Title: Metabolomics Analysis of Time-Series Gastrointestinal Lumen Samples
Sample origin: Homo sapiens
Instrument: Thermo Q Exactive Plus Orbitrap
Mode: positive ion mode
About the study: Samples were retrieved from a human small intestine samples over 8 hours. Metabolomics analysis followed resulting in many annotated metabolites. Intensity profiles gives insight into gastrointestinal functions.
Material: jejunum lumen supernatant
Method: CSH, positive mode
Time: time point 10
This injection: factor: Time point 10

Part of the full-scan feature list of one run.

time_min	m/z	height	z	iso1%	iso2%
6.36	832.5084	2.5e5	-	-	-
6.36	836.6179	1.4e5	-	-	-
6.37	214.1488	7.2e5	1	12	-
6.37	764.5210	6.7e5	1	40	14
6.37	383.3647	1.4e5	-	-	-
6.38	742.5388	8.9e5	1	48	15
6.38	900.4964	2.0e5	1	23	-
6.38	214.1164	1.5e5	-	-	-
6.38	684.2059	1.1e6	1	64	45
6.38	214.0340	7.3e5	1	11	-
6.38	341.3179	1.9e5	-	-	-
6.38	833.5120	1.5e5	-	-	-
6.39	681.4881	5.4e5	1	38	-
6.39	336.2523	2.0e5	-	-	-
6.39	196.1804	1.7e5	-	-	-
6.39	828.6951	1.5e5	1	64	-
6.40	688.5910	5.3e5	1	53	19
6.40	214.1130	1.7e5	-	-	-
6.40	730.6374	1.4e5	-	-	-
6.41	667.5210	3.1e5	-	-	-
6.42	436.3288	2.5e5	1	15	-
6.42	415.2742	2.5e5	-	-	-
6.43	610.5433	1.0e6	1	39	-
6.43	591.5205	3.7e5	-	-	-
6.43	803.5472	2.7e5	-	-	-
6.43	691.5301	1.6e5	-	-	-
6.43	575.5062	1.5e5	-	-	-
6.43	359.3285	1.4e5	-	-	-
6.44	135.1021	6.5e5	1	6	-
6.44	298.2753	1.5e5	-	-	-
6.45	198.1964	1.5e5	-	-	-
6.45	590.5169	8.1e5	-	-	-
6.45	198.1786	2.0e5	-	-	-
6.47	595.4723	7.4e5	1	42	7
6.47	214.0364	5.1e5	-	-	-
6.47	618.5489	4.2e5	1	50	-
6.48	631.4728	4.3e5	1	45	-
6.48	616.5020	1.1e6	1	22	-
6.49	214.1096	3.3e5	-	-	-
6.50	430.2452	1.6e5	-	-	-
6.52	196.1807	1.7e5	-	-	-
6.52	214.0679	1.6e5	-	-	-
6.52	131.1629	8.0e5	-	-	-
6.52	605.4775	2.3e5	1	23	-
6.53	1260.0388	5.5e5	1	79	-
6.53	663.5702	3.9e5	-	-	-
6.53	600.5221	3.4e5	-	-	-
6.53	1031.7939	2.6e5	1	80	-
6.53	628.5550	2.1e5	-	-	-
6.53	158.1910	1.5e5	-	-	-
6.53	670.6012	1.4e5	-	-	-
6.54	710.5047	2.0e5	-	-	-
6.54	699.4727	1.5e5	-	-	-
6.55	720.6529	1.1e6	-	-	-
6.55	706.6373	8.3e5	1	56	14
6.55	226.2180	2.9e5	-	-	-
6.55	337.2750	2.6e5	-	-	-
6.55	151.0971	2.1e5	-	-	-
6.55	722.6598	1.8e5	-	-	-
6.55	159.1367	1.5e5	-	-	-
6.55	601.5215	9.7e5	1	42	12
6.55	619.5313	3.7e5	1	46	-
6.55	692.6218	3.4e5	1	55	-
6.55	339.2907	2.8e5	1	32	-
6.55	196.1599	1.7e5	-	-	-
6.55	130.1617	1.6e5	-	-	-
6.55	845.4773	1.4e5	-	-	-
6.56	214.1062	5.8e5	-	-	-
6.56	709.5005	4.7e5	-	-	-
6.56	160.3755	1.8e5	-	-	-
6.57	721.6563	5.6e5	-	-	-
6.58	214.1458	6.2e5	-	-	-
6.58	142.0044	3.9e5	-	-	-
6.59	211.1945	1.5e5	-	-	-
6.60	610.5794	2.1e5	1	49	-
6.61	632.5615	2.7e5	1	56	-
6.61	220.9352	2.4e5	-	-	-
6.62	318.2417	2.4e5	-	-	-
6.62	196.1622	1.5e5	-	-	-
6.62	866.6710	1.4e5	-	-	-
6.63	488.8745	2.2e5	-	-	-
6.63	424.8983	1.9e5	-	-	-
6.63	840.6569	1.7e5	1	59	-
6.63	346.8822	1.4e5	-	-	-
6.64	587.5510	3.5e5	1	40	-
6.64	214.0678	1.9e5	-	-	-
6.65	565.5692	7.1e5	1	37	12
6.65	159.0272	1.5e5	-	-	-
6.65	666.6902	3.2e5	1	48	-
6.65	294.9401	2.6e5	-	-	-
6.66	135.1021	6.6e5	-	-	-
6.66	610.6272	2.7e5	-	-	-
6.66	652.6743	2.5e5	1	53	-
6.67	214.1130	1.8e5	-	-	-
6.68	196.1808	1.7e5	-	-	-
6.69	214.1463	7.1e5	-	-	-
6.70	429.2419	7.9e5	1	29	-
6.70	320.2574	3.6e5	1	28	-
6.70	804.5496	2.2e5	-	-	-
6.70	252.0467	1.6e5	-	-	-
